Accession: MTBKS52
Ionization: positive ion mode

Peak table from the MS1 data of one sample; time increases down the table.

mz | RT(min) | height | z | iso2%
183.081 | 9.76 | 1.0e1 | - | -
112.105 | 9.76 | 4.1e0 | - | -
256.908 | 9.77 | 4.1e0 | - | -
242.892 | 9.78 | 8.1e0 | - | -
128.031 | 9.78 | 5.1e0 | - | -
114.077 | 9.78 | 7.1e0 | - | -
112.519 | 9.81 | 1.3e1 | - | -
129.127 | 9.81 | 4.5e0 | - | -
111.984 | 9.82 | 1.8e1 | - | -
113.017 | 9.82 | 1.1e1 | - | -
163.997 | 9.82 | 3.0e0 | - | -
156.974 | 9.83 | 1.4e1 | - | -
130.006 | 9.83 | 9.1e0 | - | -
114.972 | 9.83 | 9.1e0 | - | -
124.966 | 9.83 | 6.1e0 | - | -
204.975 | 9.83 | 5.1e0 | - | -
303.888 | 9.83 | 9.1e0 | - | -
102.033 | 9.83 | 6.2e0 | - | -
254.927 | 9.85 | 3.0e0 | - | -
213.897 | 9.85 | 3.0e0 | - | -
143.960 | 9.86 | 1.9e1 | - | -
140.996 | 9.87 | 1.5e1 | - | -
112.125 | 9.87 | 2.0e0 | - | -
242.896 | 9.88 | 6.1e0 | - | -
128.040 | 9.88 | 2.0e0 | - | -
171.992 | 9.89 | 2.2e1 | - | -
100.959 | 9.89 | 3.0e0 | - | -
159.963 | 9.89 | 1.2e1 | - | -
101.072 | 9.89 | 1.0e1 | - | -
100.967 | 9.89 | 4.1e0 | - | -
110.518 | 9.89 | 3.0e0 | - | -
141.959 | 9.91 | 4.0e1 | - | -
109.021 | 9.91 | 4.1e0 | - | -
112.125 | 9.91 | 2.0e0 | - | -
139.986 | 9.92 | 2.5e1 | - | -
100.011 | 9.92 | 1.3e1 | - | -
144.985 | 9.92 | 6.1e0 | - | -
303.888 | 9.93 | 1.2e1 | - | -
102.133 | 9.93 | 4.1e0 | - | -
172.000 | 9.94 | 1.6e1 | - | -
141.002 | 9.94 | 9.1e0 | - | -
358.824 | 9.94 | 2.0e0 | - | -
112.909 | 9.94 | 2.0e0 | - | -
101.504 | 9.95 | 2.0e0 | - | -
111.524 | 9.96 | 1.7e1 | - | -
148.975 | 9.96 | 3.0e0 | - | -
163.992 | 9.97 | 5.0e0 | - | -
111.982 | 9.98 | 1.8e1 | - | -
102.037 | 9.98 | 7.1e0 | - | -
143.967 | 10.00 | 1.5e1 | - | -
126.967 | 10.00 | 9.1e0 | - | -
102.012 | 10.00 | 6.1e0 | - | -
158.004 | 10.01 | 2.0e1 | - | -
112.520 | 10.01 | 1.1e1 | - | -
187.957 | 10.01 | 4.6e0 | - | -
113.017 | 10.02 | 8.1e0 | - | -
142.993 | 10.04 | 7.1e0 | - | -
391.287 | 10.04 | 4.1e0 | - | -
179.067 | 10.04 | 3.0e0 | - | -
143.037 | 10.05 | 7.1e0 | - | -
117.957 | 10.05 | 1.0e1 | - | -
139.027 | 10.05 | 4.1e0 | - | -
159.969 | 10.06 | 1.5e1 | - | -
112.515 | 10.06 | 1.3e1 | - | -
274.863 | 10.06 | 5.1e0 | - | -
110.521 | 10.07 | 6.1e0 | - | -
144.986 | 10.07 | 6.1e0 | - | -
115.964 | 10.08 | 2.0e1 | - | -
102.512 | 10.08 | 6.1e0 | - | -
184.993 | 10.09 | 1.9e1 | - | -
145.935 | 10.09 | 1.3e1 | - | -
143.967 | 10.10 | 2.1e1 | - | -
125.968 | 10.10 | 5.7e0 | - | -
126.957 | 10.10 | 4.1e0 | - | -
182.197 | 10.10 | 3.0e0 | - | -
113.013 | 10.11 | 1.3e1 | - | -
117.962 | 10.11 | 9.1e0 | - | -
236.937 | 10.11 | 7.1e0 | - | -
139.986 | 10.11 | 2.4e1 | - | -
187.965 | 10.11 | 4.6e0 | - | -
147.972 | 10.12 | 7.1e0 | - | -
102.090 | 10.12 | 3.0e0 | - | -
146.979 | 10.13 | 4.1e0 | - | -
111.520 | 10.14 | 2.3e1 | - | -
156.969 | 10.14 | 1.5e1 | - | -
239.899 | 10.15 | 4.1e0 | - | -
138.979 | 10.15 | 3.0e0 | - | -
143.959 | 10.16 | 1.6e1 | - | -
101.508 | 10.16 | 7.1e0 | - | -
204.964 | 10.16 | 4.1e0 | - | -
115.965 | 10.16 | 1.5e1 | - | -
297.251 | 10.16 | 1.1e1 | - | -
185.994 | 10.16 | 3.0e0 | - | -
240.896 | 10.16 | 2.0e0 | - | -
699.364 | 10.17 | 2.0e1 | - | -
114.073 | 10.17 | 5.1e0 | - | -
446.252 | 10.18 | 6.1e0 | - | -
677.358 | 10.18 | 5.1e0 | - | -
659.370 | 10.19 | 2.7e1 | - | -
360.307 | 10.19 | 2.5e1 | - | -
497.318 | 10.19 | 2.3e1 | - | -
354.270 | 10.19 | 1.5e1 | - | -
142.996 | 10.19 | 6.1e0 | - | -
382.287 | 10.19 | 3.0e0 | - | -
336.258 | 10.20 | 3.0e0 | - | -
545.416 | 10.20 | 2.0e0 | - | -
367.149 | 10.21 | 1.7e1 | - | -
135.116 | 10.21 | 1.0e1 | - | -
731.315 | 10.22 | 1.0e1 | - | -
730.300 | 10.22 | 1.8e1 | - | -
659.357 | 10.22 | 1.3e1 | - | -
140.960 | 10.22 | 5.5e0 | - | -
366.149 | 10.23 | 1.4e1 | - | -
571.248 | 10.23 | 6.1e0 | - | -
125.966 | 10.23 | 5.1e0 | - | -
415.210 | 10.24 | 1.1e1 | - | -
101.008 | 10.24 | 9.1e0 | - | -
114.971 | 10.24 | 5.1e0 | - | -
361.308 | 10.24 | 5.1e0 | - | -
143.047 | 10.24 | 3.0e0 | - | -
130.011 | 10.25 | 1.1e1 | - | -
335.258 | 10.25 | 9.1e0 | - | -
341.271 | 10.25 | 7.1e0 | - | -
153.013 | 10.25 | 3.0e0 | - | -
201.975 | 10.25 | 3.0e0 | - | -
145.951 | 10.26 | 1.4e1 | - | -
159.970 | 10.26 | 1.1e1 | - | -
141.000 | 10.27 | 2.2e1 | - | -
368.155 | 10.27 | 8.1e0 | - | -
154.996 | 10.27 | 1.7e1 | - | -
126.962 | 10.27 | 7.1e0 | - | -
347.304 | 10.28 | 8.1e0 | - | -
135.119 | 10.28 | 8.1e0 | - | -
101.513 | 10.28 | 2.0e0 | - | -
412.777 | 10.29 | 2.0e0 | - | -
390.323 | 10.30 | 2.3e1 | - | -
111.984 | 10.30 | 1.8e1 | - | -
145.934 | 10.30 | 1.4e1 | - | -
165.986 | 10.30 | 9.1e0 | - | -
187.954 | 10.31 | 3.0e0 | - | -
732.295 | 10.31 | 2.0e0 | - | -
143.961 | 10.33 | 1.8e1 | - | -
169.977 | 10.33 | 1.2e1 | - | -
569.197 | 10.33 | 3.0e0 | - | -
367.139 | 10.33 | 1.6e1 | - | -
516.323 | 10.33 | 4.1e0 | - | -
108.957 | 10.33 | 2.0e0 | - | -
241.886 | 10.34 | 1.8e1 | - | -
366.148 | 10.34 | 1.2e1 | - | -
135.115 | 10.34 | 1.1e1 | - | -
110.521 | 10.34 | 6.4e0 | - | -
100.967 | 10.34 | 4.1e0 | - | -
112.516 | 10.35 | 1.4e1 | - | -
153.128 | 10.35 | 5.2e0 | - | -
295.239 | 10.36 | 7.1e0 | - | -
199.993 | 10.37 | 7.1e0 | - | -
261.229 | 10.38 | 9.1e0 | - | -
165.980 | 10.38 | 7.1e0 | - | -
142.990 | 10.39 | 8.9e0 | - | -
242.886 | 10.39 | 8.1e0 | - | -
117.938 | 10.39 | 6.1e0 | - | -
649.207 | 10.41 | 3.0e0 | - | -
169.979 | 10.42 | 1.6e1 | - | -
100.010 | 10.42 | 8.8e0 | - | -
110.017 | 10.43 | 3.1e1 | - | -
497.308 | 10.43 | 1.8e1 | - | -
113.015 | 10.43 | 1.3e1 | - | -
731.304 | 10.44 | 2.5e1 | - | -
390.328 | 10.44 | 2.2e1 | - | -
354.276 | 10.44 | 3.5e1 | - | -
335.260 | 10.44 | 2.9e1 | - | -
184.988 | 10.44 | 2.5e1 | - | -
241.893 | 10.44 | 2.2e1 | - | -
115.968 | 10.44 | 2.1e1 | - | -
146.976 | 10.44 | 4.1e0 | - | -
301.882 | 10.44 | 4.1e0 | - | -
140.956 | 10.45 | 7.1e0 | - | -
187.980 | 10.45 | 3.0e0 | - | -
139.990 | 10.46 | 3.1e1 | - | -
176.973 | 10.46 | 5.1e0 | - | -
110.963 | 10.46 | 3.0e0 | - | -
695.415 | 10.47 | 2.5e1 | - | -
366.153 | 10.47 | 1.7e1 | - | -
179.001 | 10.47 | 3.0e0 | - | -
781.294 | 10.47 | 2.0e0 | - | -
115.962 | 10.49 | 2.0e1 | - | -
735.293 | 10.49 | 6.1e0 | - | -
705.799 | 10.49 | 5.1e0 | - | -
217.875 | 10.49 | 2.0e0 | - | -
140.998 | 10.50 | 1.6e1 | - | -
243.890 | 10.50 | 8.1e0 | - | -
404.339 | 10.51 | 9.1e0 | - | -
110.519 | 10.51 | 8.1e0 | - | -
468.300 | 10.51 | 6.1e0 | - | -
140.968 | 10.51 | 6.1e0 | - | -
795.177 | 10.51 | 4.1e0 | - | -
477.281 | 10.52 | 2.5e1 | - | -
111.523 | 10.52 | 2.4e1 | - | -
158.007 | 10.52 | 1.5e1 | - | -
367.146 | 10.53 | 3.0e1 | - | -
176.966 | 10.53 | 4.5e0 | - | -
145.953 | 10.54 | 1.3e1 | - | -
595.289 | 10.54 | 9.1e0 | - | -
741.276 | 10.54 | 4.1e0 | - | -
413.238 | 10.54 | 4.1e0 | - | -
114.017 | 10.54 | 3.5e0 | - | -
241.892 | 10.55 | 2.0e1 | - | -
112.519 | 10.55 | 1.3e1 | - | -
184.986 | 10.55 | 3.1e1 | - | -
102.123 | 10.55 | 7.1e0 | - | -
575.287 | 10.55 | 3.0e0 | - | -
355.270 | 10.56 | 3.0e0 | - | -
279.231 | 10.57 | 3.0e0 | - | -
656.589 | 10.57 | 2.0e0 | - | -
169.979 | 10.58 | 1.8e1 | - | -
125.979 | 10.58 | 8.1e0 | - | -
404.345 | 10.58 | 5.1e0 | - | -
112.522 | 10.60 | 1.5e1 | - | -
492.263 | 10.60 | 1.2e1 | - | -
128.953 | 10.60 | 3.9e1 | - | -
520.035 | 10.60 | 4.1e0 | - | -
115.965 | 10.61 | 1.9e1 | - | -
101.072 | 10.61 | 1.3e1 | - | -
100.014 | 10.61 | 1.2e1 | - | -
477.294 | 10.62 | 1.9e1 | - | -
154.988 | 10.62 | 1.2e1 | - | -
158.004 | 10.62 | 1.2e1 | - | -
166.986 | 10.64 | 3.0e0 | - | -
731.286 | 10.65 | 2.2e1 | - | -
261.227 | 10.65 | 1.2e1 | - | -
140.995 | 10.65 | 1.7e1 | - | -
453.246 | 10.65 | 4.1e0 | - | -
287.898 | 10.65 | 2.2e0 | - | -
243.891 | 10.67 | 7.6e0 | - | -
147.934 | 10.67 | 4.1e0 | - | -
187.967 | 10.68 | 9.9e0 | - | -
144.986 | 10.68 | 9.1e0 | - | -
114.079 | 10.68 | 5.6e0 | - | -
733.291 | 10.68 | 4.1e0 | - | -
241.884 | 10.69 | 2.0e1 | - | -
143.963 | 10.69 | 1.9e1 | - | -
367.644 | 10.69 | 6.2e0 | - | -
114.012 | 10.69 | 4.1e0 | - | -
795.159 | 10.69 | 4.1e0 | - | -
303.876 | 10.71 | 7.1e0 | - | -
182.195 | 10.71 | 4.1e0 | - | -
196.003 | 10.71 | 3.0e0 | - | -
112.959 | 10.71 | 1.5e1 | - | -
165.990 | 10.71 | 1.4e1 | - | -
147.975 | 10.71 | 6.1e0 | - | -
102.099 | 10.71 | 4.1e0 | - | -
493.319 | 10.71 | 3.0e0 | - | -
145.941 | 10.73 | 1.5e1 | - | -
117.934 | 10.73 | 4.1e0 | - | -
158.004 | 10.74 | 1.3e1 | - | -
169.976 | 10.75 | 1.2e1 | 1 | -
492.299 | 10.75 | 7.1e0 | - | -
113.017 | 10.76 | 1.7e1 | - | -
367.154 | 10.76 | 1.6e1 | - | -
730.298 | 10.77 | 2.3e1 | - | -
114.074 | 10.77 | 2.0e0 | - | -
170.952 | 10.77 | 2.0e0 | - | -
101.508 | 10.78 | 6.8e0 | - | -
188.971 | 10.78 | 4.1e0 | - | -
151.977 | 10.78 | 3.0e0 | - | -
241.889 | 10.79 | 1.7e1 | - | -
153.981 | 10.80 | 1.0e1 | - | -
498.341 | 10.80 | 3.0e0 | - | -
142.991 | 10.83 | 8.1e0 | - | -
130.967 | 10.84 | 3.0e1 | - | -
278.222 | 10.85 | 2.5e1 | - | -
112.517 | 10.85 | 1.6e1 | - | -
101.013 | 10.86 | 6.1e0 | - | -
241.882 | 10.87 | 1.5e1 | - | -
114.970 | 10.87 | 7.4e0 | - | -
110.523 | 10.87 | 6.1e0 | - | -
102.091 | 10.87 | 5.1e0 | - | -
131.978 | 10.87 | 2.0e0 | - | -
109.019 | 10.87 | 3.0e0 | - | -
577.272 | 10.88 | 1.3e1 | - | -
153.979 | 10.88 | 5.1e0 | - | -
100.956 | 10.88 | 5.1e0 | - | -
111.986 | 10.89 | 1.8e1 | - | -
351.149 | 10.89 | 7.1e0 | - | -
144.990 | 10.90 | 5.2e0 | - | -
137.963 | 10.90 | 3.0e0 | - | -
141.963 | 10.91 | 4.0e1 | - | -
519.321 | 10.91 | 3.6e1 | - | -
140.996 | 10.91 | 1.1e1 | - | -
110.019 | 10.92 | 3.9e1 | - | -
158.002 | 10.92 | 1.5e1 | - | -
101.509 | 10.92 | 8.1e0 | - | -
100.012 | 10.92 | 8.1e0 | - | -
115.965 | 10.94 | 2.2e1 | - | -
112.962 | 10.94 | 1.5e1 | - | -
139.992 | 10.95 | 2.8e1 | - | -
154.990 | 10.96 | 2.4e1 | - | -
101.504 | 10.96 | 6.1e0 | - | -
176.969 | 10.97 | 4.1e0 | - | -
109.515 | 10.97 | 4.1e0 | - | -
143.037 | 10.97 | 3.0e0 | - | -
111.984 | 11.00 | 1.2e1 | - | -
111.521 | 11.01 | 2.7e1 | - | -
158.000 | 11.01 | 1.6e1 | - | -
130.967 | 11.02 | 3.4e1 | - | -
130.010 | 11.02 | 9.4e0 | - | -
143.962 | 11.03 | 2.2e1 | - | -
260.885 | 11.03 | 5.1e0 | - | -
101.515 | 11.03 | 4.1e0 | - | -
116.975 | 11.03 | 3.0e0 | - | -
519.334 | 11.03 | 2.0e0 | - | -
154.982 | 11.04 | 1.9e1 | - | -
331.138 | 11.04 | 6.1e0 | - | -
101.968 | 11.04 | 3.0e0 | - | -
113.014 | 11.04 | 2.2e1 | - | -
110.521 | 11.04 | 6.1e0 | - | -
124.954 | 11.05 | 5.1e0 | - | -
488.240 | 11.05 | 4.1e0 | - | -
111.571 | 11.05 | 3.0e0 | - | -
138.977 | 11.06 | 8.1e0 | - | -
102.010 | 11.07 | 4.1e0 | - | -
163.958 | 11.07 | 2.0e0 | - | -
114.068 | 11.08 | 3.2e0 | - | -
100.510 | 11.09 | 3.3e1 | - | -
632.202 | 11.09 | 1.2e1 | - | -
140.464 | 11.09 | 3.0e0 | - | -
124.947 | 11.09 | 2.0e0 | - | -
167.982 | 11.10 | 4.1e0 | - | -
182.181 | 11.10 | 3.0e0 | - | -
139.988 | 11.11 | 3.2e1 | - | -
291.197 | 11.11 | 1.2e1 | - | -
101.509 | 11.11 | 1.1e1 | - | -
137.991 | 11.11 | 6.9e0 | - | -
111.983 | 11.12 | 2.0e1 | - | -
145.929 | 11.12 | 7.4e0 | - | -
153.135 | 11.12 | 3.0e0 | - | -
333.250 | 11.14 | 3.8e1 | - | -
108.960 | 11.14 | 2.0e0 | - | -
141.000 | 11.15 | 1.7e1 | - | -
145.954 | 11.15 | 1.3e1 | - | -
158.002 | 11.15 | 1.7e1 | - | -
117.963 | 11.15 | 1.1e1 | - | -
124.956 | 11.15 | 5.1e0 | - | -
102.506 | 11.15 | 2.0e0 | - | -
110.018 | 11.16 | 3.8e1 | - | -
171.991 | 11.16 | 8.1e0 | - | -
637.190 | 11.16 | 5.1e0 | - | -
291.194 | 11.17 | 1.1e1 | - | -
100.013 | 11.17 | 1.1e1 | - | -
213.901 | 11.17 | 4.1e0 | - | -
103.962 | 11.17 | 4.1e0 | - | -
173.000 | 11.18 | 3.0e0 | - | -
633.207 | 11.19 | 1.7e1 | - | -
153.964 | 11.19 | 4.1e0 | - | -
113.014 | 11.20 | 1.6e1 | - | -
165.992 | 11.20 | 8.1e0 | - | -
184.984 | 11.20 | 3.2e1 | - | -
580.300 | 11.20 | 1.6e1 | - | -
112.960 | 11.20 | 1.5e1 | - | -
112.919 | 11.20 | 2.0e0 | - | -
370.128 | 11.22 | 2.0e0 | - | -
101.072 | 11.23 | 1.0e1 | - | -
498.246 | 11.23 | 2.0e0 | - | -
140.995 | 11.24 | 1.6e1 | - | -
146.981 | 11.24 | 5.1e0 | - | -
703.098 | 11.25 | 3.0e0 | - | -
102.129 | 11.26 | 6.1e0 | - | -
114.017 | 11.26 | 6.1e0 | - | -
470.232 | 11.27 | 1.6e1 | - | -
142.989 | 11.27 | 7.1e0 | - | -
101.502 | 11.27 | 6.1e0 | - | -
130.008 | 11.28 | 1.0e1 | - | -
169.976 | 11.29 | 9.1e0 | - | -
611.246 | 11.29 | 2.0e0 | - | -
156.994 | 11.30 | 1.2e1 | - | -
137.966 | 11.30 | 9.1e0 | - | -
101.004 | 11.30 | 6.1e0 | - | -
600.153 | 11.31 | 3.0e0 | - | -
149.944 | 11.31 | 4.1e0 | - | -
100.011 | 11.32 | 1.2e1 | - | -
117.967 | 11.32 | 9.1e0 | - | -
315.205 | 11.32 | 3.0e0 | - | -
130.965 | 11.33 | 2.4e1 | - | -
143.959 | 11.33 | 2.4e1 | - | -
600.153 | 11.33 | 3.0e0 | - | -
505.260 | 11.34 | 2.1e1 | - | -
115.964 | 11.34 | 1.9e1 | - | -
469.126 | 11.35 | 1.2e1 | - | -
101.073 | 11.35 | 9.1e0 | - | -
145.960 | 11.36 | 1.1e1 | - | -
302.984 | 11.36 | 7.1e0 | - | -
117.933 | 11.36 | 6.1e0 | - | -
199.997 | 11.36 | 3.4e0 | - | -
391.276 | 11.36 | 3.0e0 | - | -
184.983 | 11.37 | 2.9e1 | - | -
111.520 | 11.37 | 2.6e1 | - | -
558.169 | 11.37 | 1.7e1 | - | -
112.956 | 11.37 | 1.0e1 | - | -
336.279 | 11.38 | 1.1e1 | - | -
523.151 | 11.38 | 4.1e0 | - | -
